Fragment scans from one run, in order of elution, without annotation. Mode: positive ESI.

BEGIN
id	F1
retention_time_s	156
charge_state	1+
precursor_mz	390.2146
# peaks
- 149.023;100%
- 390.214;89%
- 194.045;15%
- 166.050;13%
- 167.034;10%
- 136.062;8%
- 150.027;5%
- 212.056;4%
- 193.125;4%
- 130.052;4%
- 148.063;3%
- 225.152;2%
- 81.034;2%
END

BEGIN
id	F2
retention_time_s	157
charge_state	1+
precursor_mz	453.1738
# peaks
- 291.120;100%
- 292.124;19%
- 185.042;14%
- 293.140;13%
- 223.136;8%
- 413.272;6%
- 140.070;4%
- 410.223;3%
- 85.029;3%
- 247.134;3%
- 298.205;3%
- 127.040;3%
- 95.050;3%
- 95.086;3%
- 122.060;2%
- 244.158;2%
- 344.130;2%
- 265.769;2%
- 84.082;2%
- 81.071;2%
END

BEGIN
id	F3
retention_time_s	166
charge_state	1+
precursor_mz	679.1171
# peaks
- 403.034;100%
- 385.023;55%
- 487.055;54%
- 431.029;38%
- 413.018;26%
- 404.037;24%
- 389.019;18%
- 469.044;17%
- 488.067;14%
- 401.025;14%
- 386.033;13%
- 395.016;11%
- 367.020;9%
- 421.050;9%
- 651.133;8%
- 390.027;4%
- 407.034;4%
- 89.060;4%
- 414.025;4%
- 432.041;4%
- 375.046;4%
- 505.072;3%
- 441.057;3%
- 451.039;3%
- 405.048;3%
- 470.053;3%
- 373.028;3%
- 445.055;3%
END

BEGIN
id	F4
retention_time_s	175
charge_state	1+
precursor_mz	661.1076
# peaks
- 403.034;100%
- 413.018;70%
- 431.029;69%
- 385.024;58%
- 487.054;52%
- 389.018;36%
- 395.008;33%
- 469.042;25%
- 404.037;21%
- 414.029;15%
- 488.067;14%
- 177.057;13%
- 432.041;13%
- 407.037;10%
- 633.123;10%
- 421.053;10%
- 451.040;9%
- 386.031;8%
- 367.019;4%
- 401.023;4%
- 375.046;4%
- 470.053;4%
- 387.043;4%
- 390.023;3%
- 373.029;3%
- 408.046;3%
- 391.038;3%
- 634.119;3%
END

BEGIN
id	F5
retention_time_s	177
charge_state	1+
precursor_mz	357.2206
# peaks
- 288.159;100%
- 163.039;38%
- 271.137;25%
- 225.128;22%
- 253.122;20%
- 259.125;20%
- 289.167;18%
- 242.097;15%
- 147.046;14%
- 86.097;14%
- 85.029;14%
- 286.146;9%
- 90.977;7%
- 227.109;6%
- 340.193;5%
- 325.182;5%
- 105.071;5%
- 185.166;5%
- 121.102;4%
- 196.100;4%
- 136.077;4%
- 89.061;4%
- 226.133;4%
- 268.156;4%
- 155.012;4%
- 254.128;4%
- 275.116;4%
- 166.052;3%
END

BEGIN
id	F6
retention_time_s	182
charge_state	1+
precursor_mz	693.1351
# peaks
- 403.035;100%
- 385.024;48%
- 401.018;40%
- 469.054;28%
- 404.046;23%
- 194.046;20%
- 487.061;12%
- 389.024;12%
- 166.051;12%
- 419.034;11%
- 212.058;10%
- 368.287;9%
- 193.124;9%
- 421.048;7%
- 501.079;7%
- 177.056;7%
- 267.163;6%
- 81.034;6%
- 111.080;6%
- 497.668;6%
- 89.060;6%
- 143.178;5%
END

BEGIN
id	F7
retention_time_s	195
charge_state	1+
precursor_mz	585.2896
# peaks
- 585.288;100%
- 487.223;5%
- 137.061;3%
- 350.089;3%
- 471.228;2%
- 457.212;2%
- 423.234;2%
- 175.077;2%
- 170.024;1%
- 301.123;1%
- 497.240;1%
- 259.083;1%
- 208.100;1%
- 331.104;1%
- 85.029;1%
- 315.168;1%
- 219.068;1%
- 488.222;1%
- 288.028;1%
END

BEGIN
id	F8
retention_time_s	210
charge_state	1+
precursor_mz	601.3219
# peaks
- 601.320;100%
- 140.070;11%
- 528.629;3%
- 194.047;3%
- 182.046;2%
- 205.071;2%
- 252.162;2%
- 85.029;2%
- 213.209;2%
- 164.036;2%
END

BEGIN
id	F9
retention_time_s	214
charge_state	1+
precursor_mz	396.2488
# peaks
- 168.102;100%
- 166.086;40%
- 169.106;13%
- 154.086;9%
- 167.090;6%
- 127.041;4%
- 85.029;3%
- 254.179;3%
- 105.071;3%
- 152.073;3%
- 380.262;3%
- 81.071;3%
END

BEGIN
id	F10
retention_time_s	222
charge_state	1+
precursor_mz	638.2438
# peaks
- 379.088;100%
- 380.094;41%
- 265.141;29%
- 200.032;29%
- 169.048;21%
- 113.021;15%
- 96.018;12%
- 157.047;12%
- 127.038;11%
- 141.052;11%
- 95.011;11%
- 125.021;10%
- 430.185;10%
- 97.027;9%
- 185.042;7%
- 201.036;6%
- 251.126;6%
- 381.098;6%
- 83.011;6%
- 218.045;5%
- 281.141;5%
- 266.149;5%
- 216.030;4%
- 128.046;4%
- 186.052;4%
- 231.051;4%
- 379.019;3%
- 158.056;3%
END

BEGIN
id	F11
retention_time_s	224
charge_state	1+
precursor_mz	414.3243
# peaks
- 272.222;100%
- 254.212;25%
- 414.322;20%
- 273.225;18%
- 396.311;16%
- 260.186;9%
- 228.196;8%
- 130.123;7%
- 255.215;5%
- 397.315;5%
- 90.055;4%
- 88.112;4%
- 242.175;4%
- 340.054;3%
- 210.152;3%
- 272.180;3%
- 184.136;3%
- 81.071;3%
- 198.152;3%
- 229.203;3%
- 228.163;2%
- 166.125;2%
- 378.304;2%
END

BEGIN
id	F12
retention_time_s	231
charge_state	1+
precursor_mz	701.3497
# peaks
- 194.045;100%
- 166.050;71%
- 178.050;28%
- 275.201;24%
- 212.059;15%
- 195.051;15%
- 154.050;12%
- 107.086;9%
- 453.251;9%
- 276.209;8%
- 167.056;7%
- 195.140;6%
- 81.071;6%
- 95.050;6%
- 93.070;6%
- 79.055;5%
- 105.071;4%
- 121.102;4%
- 138.057;4%
- 110.061;3%
- 133.102;3%
- 447.349;3%
- 119.087;3%
- 95.086;3%
- 149.097;3%
- 150.056;3%
- 140.070;3%
- 131.087;3%
END

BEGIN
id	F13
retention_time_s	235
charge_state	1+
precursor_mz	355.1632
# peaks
- 202.084;100%
- 203.092;86%
- 355.163;69%
- 102.091;46%
- 188.068;31%
- 160.037;26%
- 175.061;23%
- 90.977;19%
- 184.133;14%
- 220.935;13%
- 246.152;9%
- 204.099;8%
- 323.142;7%
- 240.163;7%
- 208.137;6%
- 81.071;6%
- 306.175;6%
- 216.163;6%
- 174.055;6%
- 166.052;6%
- 107.087;5%
- 308.902;5%
- 119.087;3%
- 84.082;3%
- 105.071;3%
- 95.086;3%
- 109.102;3%
- 103.096;3%
END

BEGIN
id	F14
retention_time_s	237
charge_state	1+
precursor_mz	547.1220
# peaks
- 547.121;100%
- 352.056;69%
- 184.073;40%
- 201.052;26%
- 353.061;22%
- 187.039;13%
- 218.058;12%
- 275.204;4%
- 81.071;4%
- 104.108;3%
- 367.251;3%
- 86.097;3%
- 105.071;3%
- 436.353;3%
- 114.054;3%
- 133.102;3%
- 119.086;2%
- 250.048;2%
- 529.122;2%
- 107.087;2%
- 93.071;2%
- 365.235;2%
- 250.907;2%
- 368.676;2%
- 193.123;2%
- 202.058;2%
- 131.087;2%
- 134.106;2%
END

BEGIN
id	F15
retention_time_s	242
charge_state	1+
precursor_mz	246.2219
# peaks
- 246.222;100%
- 124.087;18%
- 176.143;16%
- 177.147;2%
- 174.083;1%
- 118.066;1%
- 125.092;1%
- 105.071;1%
- 148.089;1%
- 165.115;1%
END

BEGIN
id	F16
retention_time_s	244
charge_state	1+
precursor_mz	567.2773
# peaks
- 567.277;100%
- 298.239;5%
- 194.047;4%
- 465.161;3%
- 269.178;3%
- 410.239;3%
- 79.055;2%
- 105.071;2%
- 176.077;2%
- 180.147;2%
- 159.117;2%
END

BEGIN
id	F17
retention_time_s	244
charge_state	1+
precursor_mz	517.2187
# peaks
- 405.225;100%
- 406.228;27%
- 517.218;18%
- 349.199;11%
- 137.060;11%
- 423.237;5%
- 134.982;4%
- 277.184;4%
- 407.239;3%
- 350.209;3%
END

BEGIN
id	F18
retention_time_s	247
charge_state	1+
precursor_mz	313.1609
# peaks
- 209.115;100%
- 292.125;15%
- 210.119;14%
- 248.905;9%
- 84.961;6%
- 192.914;5%
- 232.932;5%
- 266.916;4%
- 105.071;4%
- 81.071;4%
- 109.102;3%
END

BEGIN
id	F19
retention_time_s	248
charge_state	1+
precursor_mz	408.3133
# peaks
- 408.312;100%
- 268.191;64%
- 364.285;47%
- 365.288;15%
- 105.071;7%
- 340.218;7%
- 121.066;6%
- 290.214;4%
- 178.161;4%
- 150.129;4%
- 268.165;3%
- 180.176;3%
- 291.199;2%
- 95.086;2%
- 296.190;2%
- 81.071;2%
- 136.077;2%
- 119.035;2%
- 222.151;2%
- 107.087;2%
- 90.977;2%
- 308.225;2%
- 182.156;2%
- 80.949;2%
- 377.236;2%
- 254.215;2%
- 168.141;2%
- 270.210;2%
END

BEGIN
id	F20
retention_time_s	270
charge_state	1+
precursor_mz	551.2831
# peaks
- 551.283;100%
- 105.071;4%
- 389.235;3%
- 184.075;3%
- 543.872;2%
- 121.066;2%
- 109.102;2%
- 116.855;2%
- 303.058;2%
- 202.907;1%
- 133.820;1%
- 85.102;1%
END

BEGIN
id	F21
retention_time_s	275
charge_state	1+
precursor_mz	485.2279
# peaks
- 373.235;100%
- 374.239;29%
- 485.228;27%
- 134.982;16%
- 90.978;7%
- 95.086;5%
- 179.145;5%
- 105.071;4%
- 469.241;4%
- 317.211;4%
- 200.145;4%
- 81.071;3%
- 107.086;3%
- 135.118;3%
- 121.102;3%
- 391.252;3%
- 91.055;3%
- 84.082;3%
- 119.087;3%
- 95.050;3%
- 415.221;2%
- 109.102;2%
- 117.071;2%
- 371.156;2%
END

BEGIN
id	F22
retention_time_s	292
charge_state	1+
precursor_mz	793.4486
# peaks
- 437.194;100%
- 438.197;28%
- 379.246;18%
- 380.251;4%
- 437.111;3%
- 439.209;3%
END

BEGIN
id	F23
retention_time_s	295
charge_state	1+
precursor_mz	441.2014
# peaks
- 441.201;100%
- 347.220;55%
- 329.209;39%
- 134.982;30%
- 348.224;16%
- 295.118;13%
- 286.238;10%
- 330.212;10%
- 105.071;5%
- 81.071;5%
- 107.087;4%
- 209.118;4%
- 347.180;3%
- 255.079;2%
- 358.243;2%
- 95.086;2%
- 149.061;2%
- 121.102;2%
- 424.348;2%
- 119.087;2%
- 107.050;2%
- 95.050;2%
- 93.071;2%
- 109.102;2%
- 145.102;2%
- 313.208;2%
- 171.118;2%
- 133.102;1%
END

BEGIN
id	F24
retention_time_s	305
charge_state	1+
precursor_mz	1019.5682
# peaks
- 537.304;100%
- 538.307;31%
- 195.003;26%
- 505.254;9%
- 311.257;4%
- 335.258;4%
- 539.310;4%
- 506.255;2%
END

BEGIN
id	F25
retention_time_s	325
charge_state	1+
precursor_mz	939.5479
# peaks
- 556.196;100%
- 629.225;97%
- 630.227;53%
- 557.198;52%
- 661.251;34%
- 497.182;21%
- 662.254;20%
- 631.226;18%
- 558.197;15%
- 498.185;10%
- 597.199;9%
- 569.204;8%
- 524.168;7%
- 663.251;7%
- 570.209;6%
- 525.170;5%
- 598.203;5%
- 496.173;4%
- 499.186;3%
- 529.207;3%
- 587.214;3%
- 267.158;2%
- 530.212;2%
- 647.234;2%
END

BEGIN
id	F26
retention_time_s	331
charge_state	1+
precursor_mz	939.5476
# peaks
- 629.225;100%
- 556.196;74%
- 630.227;56%
- 661.251;44%
- 557.198;41%
- 662.253;26%
- 631.226;19%
- 497.181;17%
- 597.198;12%
- 558.197;12%
- 663.251;9%
- 569.203;9%
- 524.168;9%
- 498.185;9%
- 598.201;7%
- 570.206;6%
- 525.168;5%
- 529.207;4%
- 587.215;3%
- 647.232;3%
- 496.176;3%
- 528.202;3%
- 530.212;3%
- 514.184;3%
- 499.182;3%
- 515.192;2%
END

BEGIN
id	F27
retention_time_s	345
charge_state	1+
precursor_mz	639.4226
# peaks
- 565.245;100%
- 566.248;47%
- 465.229;26%
- 503.244;21%
- 580.268;15%
- 607.256;14%
- 521.258;13%
- 480.250;12%
- 466.231;10%
- 504.247;9%
- 567.251;9%
- 581.272;8%
- 522.259;7%
- 479.244;7%
- 608.259;7%
- 537.249;6%
- 622.274;5%
- 547.233;4%
- 452.219;4%
- 536.256;4%
- 347.219;4%
- 565.164;4%
- 579.263;4%
- 481.257;4%
- 548.237;3%
- 552.276;3%
- 565.124;3%
- 621.269;3%
END

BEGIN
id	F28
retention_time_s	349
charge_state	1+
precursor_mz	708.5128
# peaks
- 495.266;100%
- 439.203;68%
- 496.269;50%
- 607.391;44%
- 551.329;43%
- 383.141;39%
- 663.455;31%
- 608.395;28%
- 552.332;27%
- 440.207;27%
- 664.458;21%
- 327.077;14%
- 384.144;12%
- 497.273;9%
- 609.397;7%
- 665.460;6%
- 553.336;6%
- 441.210;5%
- 328.082;4%
- 389.206;2%
- 385.145;2%
- 81.070;2%
END

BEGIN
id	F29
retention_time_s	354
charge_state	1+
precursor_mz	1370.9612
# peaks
- 495.266;100%
- 663.454;58%
- 551.329;51%
- 439.203;50%
- 607.391;43%
- 496.270;33%
- 664.457;27%
- 383.141;19%
- 552.332;18%
- 608.394;17%
- 440.207;14%
- 708.511;5%
- 665.462;4%
- 384.143;4%
- 327.078;4%
- 495.196;4%
- 495.167;3%
- 497.275;3%
- 709.532;3%
- 607.298;3%
- 553.346;2%
END

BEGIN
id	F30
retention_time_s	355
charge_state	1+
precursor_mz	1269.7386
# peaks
- 607.292;100%
- 608.295;40%
- 547.270;20%
- 548.273;8%
- 609.298;4%
- 461.232;3%
- 460.224;2%
END

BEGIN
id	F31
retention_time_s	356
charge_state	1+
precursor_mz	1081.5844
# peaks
- 607.292;100%
- 608.294;44%
- 547.271;28%
- 548.275;10%
- 609.305;3%
- 461.240;2%
END

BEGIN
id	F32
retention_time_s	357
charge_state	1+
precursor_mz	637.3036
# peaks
- 545.255;100%
- 637.303;90%
- 605.277;69%
- 546.258;46%
- 606.279;35%
- 269.149;23%
- 573.249;23%
- 223.144;15%
- 335.197;15%
- 381.276;15%
- 363.265;14%
- 311.159;13%
- 465.334;13%
- 423.286;13%
- 577.458;11%
- 574.252;11%
- 353.207;10%
- 251.139;9%
- 535.274;9%
- 317.186;7%
- 547.259;7%
- 607.281;7%
- 503.246;6%
- 485.235;6%
- 563.268;6%
- 336.201;5%
- 578.460;5%
- 577.283;5%
END

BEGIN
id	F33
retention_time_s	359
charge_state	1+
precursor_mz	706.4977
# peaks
- 495.266;100%
- 551.328;64%
- 607.392;62%
- 439.203;60%
- 663.454;51%
- 383.141;30%
- 496.268;25%
- 608.396;18%
- 552.333;17%
- 664.459;17%
- 440.206;12%
- 327.078;11%
- 577.528;7%
- 384.149;5%
- 497.277;4%
- 553.344;2%
- 609.409;2%
- 578.528;2%
- 95.086;2%
END

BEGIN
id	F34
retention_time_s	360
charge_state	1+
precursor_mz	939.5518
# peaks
- 629.225;100%
- 661.251;60%
- 630.228;58%
- 556.196;52%
- 662.254;35%
- 557.198;28%
- 631.226;18%
- 497.182;13%
- 663.252;12%
- 597.200;11%
- 558.197;9%
- 524.168;8%
- 569.204;8%
- 498.184;7%
- 598.201;7%
- 525.171;5%
- 570.205;4%
- 647.235;4%
- 219.174;4%
- 529.207;3%
- 514.184;3%
- 587.212;3%
- 496.177;2%
- 515.191;2%
- 528.202;2%
- 530.210;2%
END

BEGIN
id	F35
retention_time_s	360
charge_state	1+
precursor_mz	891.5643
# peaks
- 613.264;100%
- 612.258;79%
- 423.218;78%
- 571.255;74%
- 570.262;33%
- 614.269;32%
- 424.222;31%
- 495.239;28%
- 569.280;27%
- 572.259;23%
- 891.558;23%
- 496.248;23%
- 527.266;16%
- 483.241;16%
- 509.231;13%
- 568.280;13%
- 440.227;11%
- 849.572;10%
- 481.230;10%
- 525.257;9%
- 95.086;7%
- 848.573;7%
- 484.246;6%
- 847.572;6%
- 511.241;5%
- 475.246;5%
- 498.233;4%
- 577.276;4%
END

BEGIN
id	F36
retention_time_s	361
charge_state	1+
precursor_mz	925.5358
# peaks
- 629.225;100%
- 556.196;94%
- 630.228;62%
- 557.198;56%
- 497.181;17%
- 631.241;16%
- 647.251;13%
- 558.195;12%
- 569.203;11%
- 498.185;9%
- 597.200;8%
- 599.261;7%
- 648.252;7%
- 81.071;5%
- 95.087;5%
- 555.270;5%
- 587.227;5%
- 525.220;5%
- 133.103;5%
- 570.213;4%
- 543.233;4%
- 105.070;4%
- 93.070;4%
- 107.086;3%
- 629.125;3%
- 526.223;3%
- 581.249;3%
- 598.208;2%
END

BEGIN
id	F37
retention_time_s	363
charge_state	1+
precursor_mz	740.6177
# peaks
- 239.055;100%
- 149.060;54%
- 221.045;17%
- 240.059;12%
- 177.055;11%
- 195.065;8%
- 241.072;7%
- 125.024;7%
- 663.494;6%
- 193.053;6%
- 150.064;5%
- 257.070;5%
- 447.346;4%
- 664.497;4%
- 87.045;4%
- 124.082;3%
- 115.040;3%
- 117.092;3%
- 121.066;3%
- 137.062;3%
- 239.021;3%
- 277.184;3%
- 147.046;3%
- 167.073;3%
- 277.158;2%
- 93.071;2%
- 211.062;2%
- 197.084;2%
END

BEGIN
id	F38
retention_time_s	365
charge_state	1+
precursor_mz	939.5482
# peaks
- 629.225;100%
- 556.196;70%
- 630.227;57%
- 661.251;51%
- 557.198;38%
- 662.254;30%
- 497.181;21%
- 631.226;18%
- 597.198;14%
- 558.197;12%
- 524.168;11%
- 498.184;10%
- 663.251;10%
- 569.204;10%
- 598.202;8%
- 525.170;6%
- 570.206;6%
- 529.207;5%
- 515.190;5%
- 496.177;4%
- 530.213;4%
- 528.203;4%
- 514.185;4%
- 499.183;3%
- 647.237;3%
- 587.212;3%
- 571.208;2%
- 599.196;2%
END

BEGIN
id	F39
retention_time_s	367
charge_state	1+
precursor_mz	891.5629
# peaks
- 613.264;100%
- 571.255;86%
- 612.258;86%
- 423.218;81%
- 614.269;34%
- 570.245;33%
- 424.223;32%
- 572.258;30%
- 569.276;28%
- 495.240;21%
- 891.563;19%
- 496.248;19%
- 849.552;15%
- 527.265;14%
- 509.211;12%
- 568.268;11%
- 483.243;11%
- 850.556;10%
- 511.232;9%
- 497.220;9%
- 481.223;9%
- 484.245;8%
- 847.572;7%
- 512.240;7%
- 528.270;7%
- 525.248;7%
- 848.567;6%
- 440.217;6%
END

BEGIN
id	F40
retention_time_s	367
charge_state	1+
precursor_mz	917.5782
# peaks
- 503.245;100%
- 565.245;75%
- 579.261;74%
- 639.282;71%
- 581.240;63%
- 607.255;45%
- 885.554;40%
- 580.265;39%
- 917.578;36%
- 552.274;36%
- 504.248;35%
- 599.250;35%
- 521.257;34%
- 640.286;34%
- 886.557;32%
- 465.230;30%
- 859.537;28%
- 566.249;26%
- 547.235;21%
- 608.258;19%
- 373.213;14%
- 553.278;14%
- 606.247;14%
- 641.268;13%
- 345.218;12%
- 877.549;12%
- 480.255;11%
- 548.238;11%
END

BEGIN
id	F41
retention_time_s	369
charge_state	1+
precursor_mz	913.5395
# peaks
- 517.222;100%
- 591.256;83%
- 635.249;77%
- 518.228;63%
- 913.546;53%
- 592.263;49%
- 636.253;39%
- 473.230;36%
- 519.240;26%
- 573.256;20%
- 495.242;19%
- 117.092;18%
- 459.221;17%
- 445.204;16%
- 531.246;12%
- 593.282;12%
- 533.262;10%
- 474.239;10%
- 559.239;9%
- 590.255;9%
- 175.135;7%
- 488.245;7%
- 637.230;7%
- 560.239;6%
- 109.102;6%
- 357.112;6%
- 598.934;6%
- 81.071;5%
END

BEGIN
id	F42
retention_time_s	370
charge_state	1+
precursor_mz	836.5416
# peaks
- 403.150;100%
- 462.166;68%
- 494.192;62%
- 404.154;25%
- 495.195;22%
- 463.170;20%
- 343.136;19%
- 416.163;14%
- 434.173;11%
- 681.461;9%
- 371.132;6%
- 682.466;6%
- 327.139;6%
- 97.102;5%
- 444.162;5%
- 388.170;4%
- 403.102;4%
- 466.204;3%
- 526.226;3%
- 95.086;3%
- 418.182;3%
- 83.086;3%
- 390.188;3%
- 111.118;3%
- 405.163;3%
- 417.167;2%
- 335.262;2%
- 476.191;2%
END

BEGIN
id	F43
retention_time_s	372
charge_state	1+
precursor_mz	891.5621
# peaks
- 613.264;100%
- 612.258;91%
- 571.255;67%
- 423.218;58%
- 614.269;30%
- 424.222;27%
- 572.259;25%
- 569.266;23%
- 570.261;23%
- 891.561;18%
- 495.241;17%
- 849.558;15%
- 509.230;14%
- 496.246;14%
- 527.264;11%
- 483.243;8%
- 568.271;8%
- 850.566;8%
- 481.223;7%
- 847.570;7%
- 510.233;7%
- 848.582;7%
- 484.254;7%
- 525.258;6%
- 497.230;6%
- 511.243;6%
- 498.234;5%
- 526.265;5%
END

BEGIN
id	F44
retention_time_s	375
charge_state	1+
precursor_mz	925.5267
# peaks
- 629.225;100%
- 556.196;87%
- 630.228;66%
- 557.198;51%
- 334.155;27%
- 497.180;22%
- 631.227;18%
- 558.198;16%
- 647.254;16%
- 569.204;9%
- 646.253;9%
- 498.194;7%
- 648.260;7%
- 335.164;7%
- 597.214;6%
- 598.219;6%
- 570.218;5%
- 275.204;5%
- 551.214;5%
- 121.102;5%
- 83.086;4%
- 587.222;4%
- 380.177;4%
- 573.199;3%
- 119.086;3%
- 629.126;3%
- 313.093;3%
- 511.212;3%
END

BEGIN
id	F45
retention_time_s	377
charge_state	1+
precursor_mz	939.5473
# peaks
- 629.225;100%
- 556.195;67%
- 601.230;63%
- 602.233;58%
- 630.227;58%
- 661.251;52%
- 557.197;35%
- 603.231;30%
- 662.254;30%
- 631.226;19%
- 525.219;19%
- 526.218;16%
- 497.181;15%
- 555.188;13%
- 597.199;12%
- 558.196;11%
- 513.176;10%
- 663.252;10%
- 514.181;9%
- 527.211;9%
- 569.204;9%
- 524.167;9%
- 498.183;7%
- 528.201;6%
- 604.233;6%
- 598.201;5%
- 529.206;5%
- 587.213;5%
END

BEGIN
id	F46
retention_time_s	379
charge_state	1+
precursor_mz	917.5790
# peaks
- 503.244;100%
- 639.282;80%
- 579.261;79%
- 565.245;69%
- 607.255;52%
- 885.553;48%
- 580.265;42%
- 886.556;40%
- 504.247;39%
- 917.579;39%
- 640.286;38%
- 552.273;37%
- 521.255;36%
- 465.229;28%
- 566.248;28%
- 547.234;27%
- 608.259;20%
- 606.247;18%
- 553.277;15%
- 522.259;14%
- 480.251;12%
- 641.294;12%
- 581.272;12%
- 548.238;12%
- 491.204;11%
- 479.244;11%
- 466.231;10%
- 477.266;10%
END

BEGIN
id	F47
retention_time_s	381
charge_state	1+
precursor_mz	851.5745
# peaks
- 573.270;100%
- 404.197;81%
- 541.244;63%
- 405.203;45%
- 390.181;41%
- 574.275;30%
- 542.248;27%
- 523.236;21%
- 253.134;17%
- 572.261;15%
- 391.192;11%
- 406.218;11%
- 102.069;11%
- 376.173;10%
- 389.179;10%
- 557.250;9%
- 525.223;8%
- 555.264;7%
- 117.092;7%
- 404.148;5%
- 372.175;5%
- 374.194;5%
- 358.161;5%
- 374.153;4%
- 89.061;4%
- 133.087;4%
- 524.245;4%
- 190.122;4%
END

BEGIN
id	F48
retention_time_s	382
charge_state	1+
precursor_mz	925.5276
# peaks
- 629.224;100%
- 556.196;76%
- 630.228;52%
- 557.199;46%
- 631.223;19%
- 571.233;14%
- 497.183;14%
- 647.237;14%
- 558.197;12%
- 194.084;8%
- 569.215;8%
- 572.241;8%
- 648.254;8%
- 597.210;8%
- 498.196;8%
- 605.238;6%
- 81.071;6%
- 570.216;5%
- 313.094;4%
- 589.235;3%
- 587.229;3%
- 406.194;3%
- 598.209;3%
- 646.239;3%
- 528.221;2%
- 499.192;2%
- 574.216;2%
- 492.486;2%
END

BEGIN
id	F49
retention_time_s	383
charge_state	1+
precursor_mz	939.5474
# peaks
- 629.225;100%
- 556.195;79%
- 601.230;65%
- 602.233;64%
- 630.227;57%
- 661.251;49%
- 557.197;40%
- 603.231;35%
- 662.253;29%
- 525.220;23%
- 497.181;23%
- 526.219;21%
- 631.226;17%
- 597.199;14%
- 555.188;14%
- 527.212;12%
- 513.176;12%
- 558.196;12%
- 514.179;12%
- 498.183;12%
- 569.203;11%
- 524.167;11%
- 663.252;9%
- 598.200;8%
- 515.181;7%
- 528.202;7%
- 570.206;7%
- 469.189;7%
END

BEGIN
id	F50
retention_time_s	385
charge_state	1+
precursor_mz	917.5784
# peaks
- 503.244;100%
- 579.261;89%
- 639.282;82%
- 565.245;81%
- 607.255;60%
- 640.286;44%
- 580.265;42%
- 552.273;41%
- 885.553;41%
- 521.255;38%
- 504.248;37%
- 917.579;34%
- 547.234;32%
- 566.249;31%
- 886.557;31%
- 465.229;27%
- 581.275;25%
- 608.260;24%
- 641.297;24%
- 606.249;21%
- 480.252;17%
- 548.238;14%
- 522.259;13%
- 553.276;13%
- 479.244;13%
- 609.270;12%
- 477.266;10%
- 551.267;10%
END

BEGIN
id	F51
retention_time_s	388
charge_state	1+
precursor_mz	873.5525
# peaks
- 535.234;100%
- 595.255;84%
- 536.237;39%
- 596.258;34%
- 873.553;27%
- 594.247;19%
- 461.195;6%
- 462.202;6%
- 597.262;5%
- 537.239;5%
- 463.210;4%
- 507.244;3%
- 567.259;3%
- 435.219;3%
END

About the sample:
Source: Zea mays
Mass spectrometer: Q-Exactive
Preparation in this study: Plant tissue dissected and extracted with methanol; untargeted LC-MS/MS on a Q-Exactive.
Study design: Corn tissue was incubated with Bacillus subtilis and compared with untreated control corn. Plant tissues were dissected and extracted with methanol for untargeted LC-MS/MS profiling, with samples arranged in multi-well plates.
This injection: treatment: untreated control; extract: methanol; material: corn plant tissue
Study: Corn-Bacillus Interaction V
Keywords: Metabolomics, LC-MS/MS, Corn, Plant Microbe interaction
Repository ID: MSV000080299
